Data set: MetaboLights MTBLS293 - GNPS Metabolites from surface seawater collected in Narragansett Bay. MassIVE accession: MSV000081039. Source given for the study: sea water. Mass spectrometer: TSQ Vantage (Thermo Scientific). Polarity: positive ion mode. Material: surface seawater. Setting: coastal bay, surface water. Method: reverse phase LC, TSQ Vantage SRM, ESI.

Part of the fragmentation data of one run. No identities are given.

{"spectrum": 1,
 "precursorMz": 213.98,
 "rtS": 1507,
 "data": {"171.1707": 999, "172.8337": 886, "195.0931": 437, "196.1684": 295, "185.0961": 261, "170.0144": 185, "158.0710": 134, "178.1308": 126, "119.1241": 111, "179.1591": 87, "88.0152": 87, "172.1925": 79, "167.1661": 78, "84.0576": 56, "186.0951": 50, "112.1539": 47, "197.1873": 44, "151.0984": 40, "132.8716": 40, "198.1758": 39, "93.9986": 36, "160.8805": 24, "107.1252": 24, "100.0413": 23, "64.0543": 22, "169.1364": 18, "149.0347": 16, "163.0314": 16, "130.1100": 16, "80.9672": 13, "135.0344": 12}}

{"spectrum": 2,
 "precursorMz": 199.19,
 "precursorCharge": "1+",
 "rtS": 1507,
 "data": {"181.2118": 999, "157.0905": 409, "171.0072": 327, "84.0291": 294, "97.0325": 213, "82.9263": 195, "98.0116": 181, "107.0822": 173, "143.1778": 141, "108.0434": 139, "164.1065": 135, "72.9933": 133, "69.0383": 126, "94.9371": 126, "157.9740": 118, "135.0579": 116, "120.9005": 110, "125.1294": 89, "100.0511": 79, "117.0751": 69, "110.0943": 65, "69.9512": 62, "109.0662": 59, "110.8451": 54, "184.0343": 54, "101.0345": 52, "152.8641": 47, "113.0715": 45, "130.9583": 43, "79.9916": 38, "85.0382": 30, "138.8595": 30, "92.9561": 29, "128.1205": 23, "145.0421": 14}}

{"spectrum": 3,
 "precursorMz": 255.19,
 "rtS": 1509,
 "data": {"170.9961": 999, "87.9149": 528, "237.1566": 257, "130.0188": 129, "219.1946": 65, "213.1891": 55, "214.0892": 55, "199.1859": 53, "205.1667": 46, "123.1220": 42, "173.0435": 42, "241.0390": 39, "127.1503": 38, "240.0833": 37, "106.8969": 36, "227.1435": 36, "181.0348": 35, "121.0005": 31, "178.1521": 31, "156.8401": 30, "120.1089": 29, "179.0291": 28, "209.1966": 28, "149.0714": 25, "174.9822": 23, "84.8693": 22, "153.1539": 21, "234.2195": 19, "238.1634": 18, "110.9798": 16, "109.0073": 15, "223.1920": 15, "195.9251": 13, "187.1050": 13, "226.1485": 12, "95.1032": 12}}

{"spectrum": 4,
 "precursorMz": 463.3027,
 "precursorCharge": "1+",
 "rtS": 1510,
 "data": {"337.1087": 999, "380.4182": 234, "338.2437": 188, "444.4571": 181, "214.9890": 176, "199.0928": 156, "377.2341": 153, "418.8454": 124, "268.2848": 89, "378.2238": 81, "286.0538": 57, "381.0516": 55, "296.3604": 54, "447.4888": 48, "382.3351": 46, "285.0956": 44, "435.2420": 40, "425.1540": 39, "363.1845": 33, "402.3938": 33, "405.4831": 32, "391.3671": 30, "421.6824": 28, "236.9843": 27, "417.1444": 26, "141.8943": 26, "242.9171": 26, "356.3389": 26, "390.1767": 25, "135.9134": 25, "238.1506": 24, "168.1225": 23, "445.3690": 20, "324.1595": 20, "419.4190": 20, "171.1990": 18}}

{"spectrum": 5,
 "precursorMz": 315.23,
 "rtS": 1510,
 "data": {"283.1294": 999, "265.2745": 542, "297.1168": 344, "255.1085": 336, "273.1437": 232, "241.2578": 215, "187.1978": 181, "117.0930": 133, "259.3025": 116, "195.1899": 113, "131.1457": 113, "223.1071": 105, "184.9616": 96, "287.0433": 88, "213.2358": 87, "183.1119": 82, "173.1785": 74, "145.1754": 70, "201.2339": 70, "197.1667": 61, "237.1575": 56, "159.1902": 51, "209.0693": 45, "273.9932": 43, "227.2731": 42, "199.0003": 40, "133.0853": 38, "127.9043": 38, "134.9521": 37, "161.1994": 37, "171.1998": 36, "298.3058": 34, "147.1700": 29, "163.0134": 29, "251.0062": 24, "269.2819": 22}}

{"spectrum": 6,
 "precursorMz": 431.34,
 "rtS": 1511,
 "data": {"413.2415": 999, "362.8689": 91, "291.3033": 81, "413.9390": 62, "295.1170": 42, "394.9692": 35, "279.8337": 34, "399.0107": 31, "201.1500": 30, "272.1952": 26, "350.0756": 24, "165.0127": 24, "151.9088": 22, "390.0363": 20, "254.3176": 18, "272.9938": 16, "401.0269": 15, "236.2051": 15, "376.1180": 15, "140.9265": 15, "263.1715": 15, "325.3671": 14, "298.9571": 14, "226.9527": 13, "280.9994": 12, "274.1108": 12}}

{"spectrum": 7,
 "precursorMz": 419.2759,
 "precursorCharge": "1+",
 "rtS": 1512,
 "data": {"293.1421": 999, "401.3715": 227, "293.9608": 98, "390.4725": 92, "170.9683": 87, "400.2929": 84, "234.2943": 73, "154.9560": 67, "304.2412": 61, "351.3972": 41, "306.3640": 38, "312.2438": 37, "337.6807": 37, "375.3089": 37, "334.2528": 36, "199.0938": 33, "149.1665": 32, "348.2457": 31, "269.1842": 31, "383.0815": 29, "360.3681": 27, "400.8698": 24, "254.0976": 23, "252.0040": 22, "201.8983": 22, "335.3193": 21, "333.1124": 21, "387.0960": 20, "151.1710": 20, "345.3670": 19, "336.9989": 19, "347.1676": 18, "374.0665": 18, "268.0388": 17, "175.1081": 15, "391.2755": 15}}

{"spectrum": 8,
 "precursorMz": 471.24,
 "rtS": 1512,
 "data": {"430.0952": 999, "218.0391": 479, "425.1929": 191, "453.2142": 189, "448.0169": 117, "410.2996": 109, "384.2325": 89, "261.7190": 70, "447.0716": 67, "342.9323": 67, "412.7533": 61, "194.8197": 58, "415.2329": 57, "347.2178": 54, "397.0765": 51, "340.9919": 50, "429.4387": 50, "177.0937": 49, "285.6944": 45, "309.8381": 42, "414.4175": 41, "438.8469": 39, "438.3209": 36, "427.7427": 34, "390.3300": 28, "355.9500": 28, "234.0796": 28, "330.2808": 26, "219.9151": 23, "389.3005": 23, "338.3487": 21, "452.5031": 20, "206.1296": 19, "171.2034": 19, "275.2435": 18, "244.1972": 17}}

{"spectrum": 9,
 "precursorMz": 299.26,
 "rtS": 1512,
 "data": {"281.2403": 999, "253.1274": 268, "189.0989": 176, "282.1707": 147, "257.9226": 115, "217.0016": 74, "267.2947": 73, "263.0739": 72, "109.1206": 69, "197.2279": 62, "211.0983": 57, "271.1754": 57, "277.9218": 53, "187.0868": 48, "107.1431": 46, "285.1092": 44, "280.3363": 39, "243.0551": 33, "244.1294": 33, "96.9690": 31, "161.0638": 31, "269.2140": 28, "183.1882": 27, "242.2545": 26, "145.0698": 26, "209.1599": 26, "272.2182": 26, "229.0865": 25, "165.2150": 24, "155.0885": 22, "131.9745": 20, "270.2597": 19, "177.9792": 19, "146.8260": 19, "157.1161": 16, "200.0894": 16}}

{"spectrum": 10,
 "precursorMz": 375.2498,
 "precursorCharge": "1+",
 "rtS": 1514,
 "data": {"249.2289": 999, "357.0500": 315, "213.1373": 302, "347.1158": 172, "307.0801": 163, "292.1823": 111, "241.1302": 107, "252.2464": 91, "357.9991": 73, "319.1086": 68, "233.2658": 64, "332.2831": 64, "215.2589": 64, "289.1385": 64, "317.0451": 63, "294.2875": 55, "169.0108": 52, "171.2065": 50, "332.9674": 46, "220.9184": 45, "312.7378": 43, "329.3293": 39, "315.3693": 38, "240.1680": 36, "302.2304": 35, "303.2840": 33, "131.0954": 33, "333.8222": 30, "268.9494": 29, "346.3711": 29, "199.1155": 27, "318.0373": 27, "193.0518": 27, "290.9866": 26, "297.1100": 24, "258.1277": 24}}

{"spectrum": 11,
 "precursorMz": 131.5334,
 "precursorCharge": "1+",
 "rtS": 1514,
 "data": {"110.9865": 999, "119.0474": 217, "87.9743": 209, "102.0783": 122, "114.0053": 66, "74.0968": 51, "98.9712": 29, "60.0368": 28, "103.0262": 25, "60.9167": 13}}

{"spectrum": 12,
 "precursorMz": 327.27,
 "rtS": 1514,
 "data": {"309.1931": 999, "215.0369": 424, "233.0515": 237, "251.1356": 187, "229.0890": 173, "285.7820": 146, "310.0984": 132, "228.1619": 126, "152.9553": 95, "244.8809": 86, "249.1921": 86, "295.3694": 85, "291.1589": 84, "154.9660": 81, "207.0024": 76, "128.9953": 72, "271.1234": 68, "199.1263": 62, "136.9758": 61, "169.0404": 56, "233.9754": 52, "267.1509": 52, "259.9662": 48, "298.2444": 47, "257.1075": 46, "118.9799": 46, "97.0823": 45, "216.1686": 41, "213.1567": 35, "171.0753": 34, "191.9194": 32, "196.8076": 30, "227.1387": 28, "280.8027": 28, "243.1474": 27, "252.1707": 25}}

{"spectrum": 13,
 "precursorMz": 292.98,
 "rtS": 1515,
 "data": {"219.1780": 999, "275.1767": 369, "224.1942": 190, "220.1772": 150, "222.2444": 112, "263.1411": 102, "250.1774": 64, "276.1768": 55, "247.1906": 47, "235.0980": 40, "187.1829": 36, "263.8905": 34, "148.8354": 31, "261.0361": 30, "163.0352": 27, "274.2250": 24, "195.1268": 24, "197.9083": 22, "174.0804": 21, "249.2354": 20, "127.0343": 20, "210.1557": 20, "251.2573": 20, "118.9322": 20, "241.0396": 18, "123.0940": 18, "156.0729": 17, "149.9868": 17, "177.1136": 16, "257.1974": 15, "238.9020": 15, "146.9531": 15, "199.0342": 14, "197.2024": 14, "200.8318": 14, "181.9519": 13}}

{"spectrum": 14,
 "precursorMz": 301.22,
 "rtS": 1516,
 "data": {"255.1501": 999, "283.1601": 770, "173.1136": 768, "178.9330": 82, "244.8515": 78, "267.9456": 68, "231.2275": 63, "134.9567": 61, "274.2348": 59, "217.1381": 55, "161.1545": 54, "273.1938": 50, "165.9691": 46, "210.2184": 39, "241.2380": 36, "272.1418": 34, "238.1621": 32, "228.0781": 31, "259.0675": 25, "91.0166": 25, "218.2332": 23, "223.2502": 22, "158.9073": 22, "155.1592": 21, "116.0874": 21, "259.8989": 21, "140.0973": 21, "257.2863": 20, "286.1970": 20, "184.9687": 20, "202.1216": 18, "111.0628": 17, "146.8709": 16, "143.1150": 16, "246.2011": 15, "95.1102": 14}}

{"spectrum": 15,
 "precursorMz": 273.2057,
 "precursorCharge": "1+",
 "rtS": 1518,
 "data": {"240.9633": 999, "199.1966": 472, "160.9081": 366, "227.8274": 231, "143.0541": 211, "259.0856": 84, "252.9258": 59, "184.9379": 56, "231.1837": 54, "217.1282": 41, "255.0789": 39, "157.0676": 37, "245.0782": 37, "171.2135": 29, "111.0156": 27, "215.1064": 26, "123.0748": 22, "83.0679": 21, "223.0633": 21, "190.2194": 19, "252.2514": 19, "256.1419": 18, "207.0620": 17, "229.1005": 14, "226.9823": 13, "201.9501": 12, "258.2397": 12, "101.0825": 12, "213.1413": 12, "167.1424": 11, "166.1801": 11}}

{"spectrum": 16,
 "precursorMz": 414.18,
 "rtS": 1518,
 "data": {"369.1025": 999, "397.2408": 423, "301.2306": 332, "396.2891": 303, "369.9307": 110, "371.2732": 87, "302.1501": 83, "395.4671": 78, "394.9659": 74, "340.9919": 61, "170.9752": 56, "149.1297": 50, "313.0377": 48, "372.2286": 43, "320.3954": 38, "367.9853": 38, "335.3665": 36, "329.0499": 36, "367.0550": 35, "188.8778": 32, "254.9962": 30, "265.8096": 27, "238.1521": 25, "190.2346": 25, "177.1649": 24, "333.3292": 23, "162.0797": 22, "323.1201": 22, "398.3307": 21, "281.2781": 20, "161.0050": 20, "321.1726": 19, "246.9043": 17, "380.0758": 17, "185.1144": 16, "376.7771": 16}}

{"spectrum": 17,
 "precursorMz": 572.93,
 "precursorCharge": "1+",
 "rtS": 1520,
 "data": {"318.8623": 999, "316.9252": 171, "317.9092": 139, "538.6139": 41, "554.5774": 34, "358.7172": 32, "514.3864": 23, "375.3870": 23, "290.1527": 21, "445.5002": 20, "388.3210": 20, "263.1874": 19, "527.2562": 18, "359.6639": 17, "555.2477": 16, "416.1657": 15, "280.1155": 14, "460.0290": 13, "413.3606": 13, "320.0693": 11, "437.2771": 11}}

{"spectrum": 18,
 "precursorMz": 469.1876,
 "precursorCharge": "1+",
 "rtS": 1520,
 "data": {"451.2827": 999, "450.3456": 398, "433.3805": 366, "425.2501": 346, "356.3318": 312, "305.8891": 304, "423.1508": 286, "427.3167": 274, "465.6747": 243, "407.3304": 225, "158.9613": 221, "424.3816": 221, "268.2598": 209, "307.2387": 205, "418.4923": 187, "438.1130": 178, "392.3880": 171, "409.3910": 159, "184.2299": 159, "410.1784": 154, "400.9825": 146, "408.0045": 141, "194.9905": 132, "428.8202": 127, "266.1119": 125, "389.2897": 116, "363.9483": 108, "230.1170": 108, "329.0792": 107, "311.1927": 92, "340.1228": 75, "400.3619": 62, "216.0294": 61, "227.9479": 57, "386.7861": 52, "285.0525": 48}}

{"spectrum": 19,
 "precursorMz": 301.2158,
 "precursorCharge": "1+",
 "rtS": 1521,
 "data": {"256.0401": 999, "174.0337": 938, "173.1116": 530, "284.0154": 235, "255.2989": 136, "260.2484": 49, "285.1738": 32, "115.0141": 32, "246.2407": 31, "150.1637": 22, "241.2633": 21, "269.0179": 21, "258.2643": 16, "259.1510": 15, "186.1750": 15, "132.8699": 14, "283.2583": 12, "117.0664": 12, "106.0675": 10}}

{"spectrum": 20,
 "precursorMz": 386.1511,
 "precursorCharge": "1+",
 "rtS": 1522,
 "data": {"370.1298": 999, "369.1549": 156, "327.0903": 56, "341.2481": 43, "368.0413": 40, "206.2002": 37, "329.2191": 36, "254.1137": 35, "185.2360": 32, "281.1119": 29, "191.1777": 24, "360.1161": 24, "378.0797": 23, "346.0261": 18, "343.2506": 16, "340.3263": 15, "207.0922": 14, "259.1774": 14, "342.2495": 14, "131.0303": 11, "328.2788": 11, "221.1180": 10}}

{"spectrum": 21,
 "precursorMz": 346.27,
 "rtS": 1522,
 "data": {"264.1870": 999, "200.1580": 427, "257.1245": 293, "118.0923": 275, "239.2211": 132, "213.2078": 98, "227.1335": 76, "327.0986": 60, "328.0901": 56, "310.0941": 56, "329.3793": 53, "145.0195": 50, "169.1648": 49, "224.1521": 49, "146.0762": 49, "143.0900": 45, "331.3019": 45, "297.0306": 42, "107.0065": 38, "161.1699": 36, "201.0151": 35, "301.0881": 32, "302.0393": 32, "129.1158": 29, "236.1667": 29, "332.1548": 27, "287.2818": 26, "117.1550": 26, "304.8326": 26, "304.2434": 25, "300.2047": 20, "186.8778": 19, "163.9653": 19, "204.8871": 17, "277.2844": 15, "246.0279": 15}}

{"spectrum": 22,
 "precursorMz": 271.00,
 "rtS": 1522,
 "data": {"225.8911": 999, "253.0875": 72, "252.2028": 51, "229.2117": 38, "228.0841": 30, "195.9438": 29, "187.0793": 26, "108.9452": 25, "230.0548": 22, "186.0398": 22, "165.1443": 21, "173.1117": 20, "211.1018": 18, "243.0789": 18, "215.1725": 16, "201.0495": 16, "174.0877": 16, "254.1664": 16, "256.2631": 15, "193.0591": 15, "214.0780": 15, "95.0215": 14, "185.1509": 14, "171.1268": 13, "149.0036": 13, "106.9666": 13, "175.1261": 12, "221.0914": 12, "165.8982": 11, "159.0340": 11}}

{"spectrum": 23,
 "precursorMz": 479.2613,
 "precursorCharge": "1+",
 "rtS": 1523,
 "data": {"367.1074": 999, "318.2691": 334, "317.0753": 330, "368.1418": 84, "462.1182": 83, "461.2096": 79, "396.3901": 66, "319.2554": 63, "393.4597": 63, "155.9644": 62, "410.9734": 44, "398.7411": 39, "421.0420": 36, "156.8926": 33, "183.0756": 33, "309.3152": 31, "373.0030": 26, "450.9985": 26, "395.1173": 25, "205.0783": 24, "167.9589": 19, "359.2520": 19, "372.4071": 18, "241.1449": 17, "265.1471": 16, "419.4044": 16, "447.1414": 16, "301.3421": 16, "312.2559": 16, "282.1760": 15, "438.4907": 14, "255.1673": 14, "444.1148": 13, "404.6666": 12, "433.4071": 11, "429.3737": 10}}

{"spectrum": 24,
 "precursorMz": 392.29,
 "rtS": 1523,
 "data": {"148.9088": 999, "149.9591": 699, "166.8771": 451, "279.9565": 418, "350.0985": 277, "168.0435": 176, "279.2435": 161, "373.9923": 115, "347.1731": 100, "346.1076": 87, "311.1968": 85, "338.1726": 80, "197.0931": 61, "260.3166": 53, "377.1164": 49, "324.7317": 39, "302.9148": 38, "364.2758": 29, "349.2104": 28, "312.1668": 27, "212.8668": 23, "351.2098": 23, "266.1993": 22, "224.2815": 21, "360.3085": 21, "372.9520": 18, "331.8720": 16, "139.1240": 12, "295.0430": 10}}

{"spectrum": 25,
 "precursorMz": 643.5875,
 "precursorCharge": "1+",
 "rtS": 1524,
 "data": {"625.6706": 999, "596.8082": 739, "607.2797": 679, "612.3184": 425, "506.8144": 345, "585.4976": 312, "523.3439": 297, "545.1541": 222, "394.0670": 201, "265.1247": 153, "245.0040": 142, "353.1971": 138, "256.1697": 133, "581.1222": 132, "607.8787": 122, "423.1072": 105, "481.2050": 96, "511.1380": 90, "490.1379": 89, "375.2729": 76, "508.0563": 69, "584.7103": 67, "246.9734": 63, "513.6150": 58, "409.1253": 54, "601.2500": 40, "561.9167": 22}}

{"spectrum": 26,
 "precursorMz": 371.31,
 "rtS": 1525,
 "data": {"329.0061": 999, "258.9907": 556, "328.1351": 291, "128.9340": 258, "146.8391": 224, "241.0772": 128, "353.9715": 105, "330.1304": 105, "353.2097": 91, "228.1484": 63, "110.9579": 53, "327.2180": 44, "238.2679": 27, "300.3507": 26, "314.9340": 25, "223.2585": 22, "343.2691": 21, "264.9882": 18, "303.3761": 18, "234.9132": 18, "301.1729": 17, "226.9790": 16, "220.2474": 16, "326.1259": 13, "200.9520": 12, "312.3903": 12, "163.0644": 10, "325.2691": 10}}

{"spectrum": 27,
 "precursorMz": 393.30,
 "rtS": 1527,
 "data": {"375.3838": 999, "357.1641": 964, "280.8496": 934, "332.9560": 584, "376.2549": 563, "374.8151": 533, "149.8604": 526, "361.1834": 512, "353.3824": 493, "352.2701": 477, "261.7444": 456, "151.0614": 452, "233.2229": 338, "299.0738": 275, "306.3174": 257, "278.9769": 239, "287.2409": 216, "145.1643": 214, "204.9184": 179, "328.8938": 166, "351.2871": 153, "334.2866": 151, "149.1572": 131, "295.2902": 130, "167.0511": 92, "266.8800": 72, "180.0498": 72, "325.1082": 68, "310.2041": 56, "226.2099": 55, "348.3685": 54, "336.9670": 51, "311.1667": 46, "325.9167": 27, "127.0000": 25, "241.1667": 23}}

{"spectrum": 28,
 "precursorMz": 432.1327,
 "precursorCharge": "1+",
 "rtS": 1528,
 "data": {"413.3169": 999, "414.2318": 331, "408.8804": 160, "391.2426": 129, "137.0378": 93, "283.1936": 77, "298.3260": 55, "388.0749": 40, "363.7040": 34, "357.2306": 34, "411.0179": 33, "429.1016": 32, "334.2649": 31, "269.9495": 31, "406.8413": 30, "349.2198": 29, "227.1995": 29, "415.0627": 28, "293.2469": 23, "375.2598": 20, "271.0699": 18, "140.0390": 18, "399.3773": 17, "416.2549": 17, "146.9181": 16, "207.0045": 16, "169.2034": 14, "179.1139": 14, "430.4160": 13, "322.0260": 13, "368.1678": 12, "292.3328": 12, "285.3027": 11, "371.1974": 11, "159.2068": 10}}

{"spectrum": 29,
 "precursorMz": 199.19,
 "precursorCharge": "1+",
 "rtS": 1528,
 "data": {"180.9946": 999, "97.0336": 604, "111.0205": 525, "157.0401": 524, "94.8794": 314, "98.0393": 298, "158.0918": 263, "84.1140": 240, "107.0689": 223, "82.9007": 219, "80.8914": 213, "139.9751": 207, "121.0637": 195, "143.1003": 175, "152.9970": 166, "107.9717": 166, "66.8811": 165, "68.9808": 140, "112.0571": 136, "93.9342": 130, "69.9175": 130, "96.0220": 121, "85.9689": 112, "100.0641": 108, "109.9706": 100, "101.0885": 100, "80.0193": 79, "136.0893": 78, "126.0826": 73, "135.0721": 70, "139.0547": 65, "148.9229": 55, "165.8623": 54, "91.0843": 49, "85.0067": 47, "184.0276": 40}}

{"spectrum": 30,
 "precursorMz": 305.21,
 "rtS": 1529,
 "data": {"287.2438": 999, "207.0479": 521, "264.0074": 481, "175.1596": 446, "290.2450": 432, "258.8491": 284, "222.1998": 253, "223.0753": 208, "262.1591": 205, "277.3224": 179, "151.0123": 174, "284.1361": 163, "245.1186": 162, "184.9824": 156, "118.9858": 155, "249.0065": 137, "263.1566": 113, "199.1390": 113, "236.1142": 112, "161.1221": 108, "188.8331": 100, "219.0700": 94, "288.1523": 89, "227.1143": 79, "96.9527": 75, "231.0496": 61, "108.9511": 57, "299.2962": 51, "120.8835": 40, "197.0331": 39, "261.1119": 38, "171.2049": 33, "181.1667": 24, "246.2500": 24, "251.0833": 21}}

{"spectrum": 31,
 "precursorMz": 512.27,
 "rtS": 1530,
 "data": {"334.2106": 999, "333.1049": 708, "503.2072": 334, "285.1518": 297, "351.3027": 296, "466.0056": 277, "369.0524": 273, "386.8310": 270, "477.4683": 234, "456.1779": 224, "349.2486": 223, "495.4768": 205, "336.3296": 182, "384.3223": 177, "345.2507": 168, "415.9852": 138, "466.8049": 126, "372.1794": 112, "323.1495": 100, "412.4304": 97, "249.0906": 85, "334.9445": 84, "494.2288": 73, "379.2025": 64, "406.2904": 57, "469.3016": 52, "210.0318": 50, "475.9756": 48, "297.2191": 44, "346.8672": 43, "470.1128": 42, "430.8779": 41, "175.0322": 34, "201.0527": 34, "337.3675": 32, "211.9527": 31}}

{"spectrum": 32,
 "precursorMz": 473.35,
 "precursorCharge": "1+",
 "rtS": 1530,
 "data": {"431.2585": 999, "413.3745": 884, "455.1897": 290, "456.1641": 122, "295.1828": 76, "436.7906": 71, "430.0068": 70, "305.9566": 61, "404.3471": 59, "454.2936": 57, "284.9986": 43, "217.9316": 35, "317.2102": 34, "464.2428": 30, "311.1905": 28, "390.3970": 25, "432.1435": 24, "449.8279": 24, "145.0621": 24, "135.0569": 21, "271.9139": 20, "321.3609": 18, "386.0333": 16, "415.0871": 16, "303.2891": 16, "219.0275": 15, "299.3721": 15, "414.2853": 13, "370.2798": 12, "421.2138": 12}}

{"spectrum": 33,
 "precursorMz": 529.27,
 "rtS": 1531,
 "data": {"511.1973": 999, "285.1180": 984, "469.5674": 545, "278.9307": 254, "372.9507": 233, "319.3557": 223, "492.3324": 219, "361.9382": 197, "255.2207": 196, "419.1994": 169, "427.1202": 153, "450.9801": 148, "514.9111": 146, "358.6729": 142, "442.3771": 125, "402.7547": 122, "429.2654": 122, "449.3125": 113, "413.3344": 112, "511.9041": 101, "303.0460": 81, "472.9461": 79, "175.1103": 76, "498.3844": 76, "453.5475": 46, "350.9592": 39, "487.3730": 37, "347.3333": 34, "249.2500": 16}}

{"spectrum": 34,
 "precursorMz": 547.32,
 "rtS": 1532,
 "data": {"529.3115": 999, "490.8798": 290, "511.2793": 227, "411.0569": 226, "490.1743": 218, "501.0817": 167, "504.1675": 166, "503.4829": 159, "487.6592": 153, "465.0115": 152, "487.0486": 149, "400.8294": 147, "269.3208": 137, "398.4146": 135, "323.8333": 135, "497.2658": 125, "431.8706": 117, "403.9467": 117, "359.1681": 115, "524.0781": 111, "373.0370": 111, "431.3145": 107, "347.2839": 96, "448.8979": 91, "479.1309": 68, "321.3350": 67, "352.3646": 67, "510.7022": 58, "426.7784": 55, "485.5296": 55, "362.2734": 49, "515.5294": 48, "473.5331": 48, "369.9458": 46, "304.0420": 31, "406.8768": 30}}

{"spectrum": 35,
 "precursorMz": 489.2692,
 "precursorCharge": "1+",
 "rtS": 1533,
 "data": {"311.1477": 999, "352.8806": 240, "471.3366": 234, "420.9728": 205, "383.4290": 183, "429.3936": 109, "458.0298": 96, "309.3018": 95, "457.4592": 93, "452.8973": 90, "407.3273": 87, "219.0769": 86, "372.6527": 83, "412.3299": 77, "443.5130": 72, "432.1723": 72, "401.1626": 68, "275.8221": 65, "470.3303": 59, "237.9831": 56, "473.4753": 54, "322.3549": 54, "303.0650": 48, "398.1403": 47, "450.8672": 44, "277.1568": 43, "210.1143": 39, "447.5403": 39, "449.1271": 34, "430.1206": 33, "456.3629": 32, "384.2891": 32, "381.2940": 29, "460.4625": 29, "208.9537": 29, "154.1680": 29}}

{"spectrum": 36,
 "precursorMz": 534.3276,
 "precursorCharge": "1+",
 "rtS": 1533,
 "data": {"477.3134": 999, "249.0525": 998, "466.4073": 958, "281.2533": 952, "525.1172": 799, "301.3267": 692, "229.2491": 667, "200.1551": 661, "499.0384": 642, "516.5668": 586, "415.8671": 538, "325.9841": 532, "358.0357": 528, "380.7853": 511, "364.2019": 435, "375.2826": 431, "418.5064": 393, "397.8692": 383, "396.9472": 315, "430.1728": 308, "317.1236": 248, "376.7027": 247, "337.0352": 245, "474.3676": 233, "321.3715": 225, "517.3766": 212, "472.9717": 180, "461.7029": 130, "335.0833": 75, "502.7500": 58, "323.0000": 53, "318.9167": 46}}

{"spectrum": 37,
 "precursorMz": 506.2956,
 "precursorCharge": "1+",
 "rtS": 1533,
 "data": {"312.1076": 999, "311.1872": 804, "489.3067": 216, "381.4391": 54, "420.8596": 40, "447.3123": 36, "195.2227": 31, "341.2993": 26, "422.2170": 25, "190.1865": 23, "488.5631": 23, "382.2855": 22, "319.0333": 21, "375.3063": 19, "294.1510": 19, "370.1176": 19, "193.1619": 15, "408.2433": 15, "385.2050": 14, "396.8675": 13, "328.0416": 13, "298.8672": 11, "276.2797": 10, "293.1994": 10}}

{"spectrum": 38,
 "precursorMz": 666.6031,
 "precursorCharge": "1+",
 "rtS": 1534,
 "data": {"607.4076": 999, "606.4274": 333, "546.8148": 216, "596.0198": 211, "538.6844": 156, "372.6628": 145, "311.2406": 128, "547.4899": 126, "349.0845": 111, "618.2564": 109, "612.4124": 104, "298.3334": 96, "609.6131": 93, "413.4469": 78, "386.2591": 75, "648.9236": 71, "433.0304": 55, "435.2785": 39, "505.3813": 36, "495.2838": 35, "649.4431": 34, "584.4622": 33, "605.0000": 22, "608.1667": 13}}

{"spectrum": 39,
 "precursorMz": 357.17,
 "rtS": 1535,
 "data": {"301.0950": 999, "341.1796": 134, "315.2762": 69, "339.0714": 46, "300.1332": 37, "285.0351": 33, "342.0537": 29, "302.0569": 29, "325.3977": 27, "314.2089": 26, "338.3076": 25, "317.1260": 24, "218.1784": 18, "332.9692": 15, "298.8162": 13, "340.2964": 13, "195.0319": 11, "260.9968": 11, "193.2337": 11, "297.2101": 11}}

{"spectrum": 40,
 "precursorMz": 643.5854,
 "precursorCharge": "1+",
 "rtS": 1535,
 "data": {"626.1064": 999, "627.2796": 988, "612.1226": 966, "543.9661": 914, "607.2781": 877, "545.4323": 747, "584.0708": 727, "499.3950": 623, "612.8987": 494, "468.4441": 386, "539.4607": 333, "366.0452": 316, "346.0266": 307, "429.3756": 304, "314.1252": 303, "484.4444": 252, "404.9621": 210, "200.0445": 189, "348.3004": 130, "552.5000": 123, "506.2500": 89}}
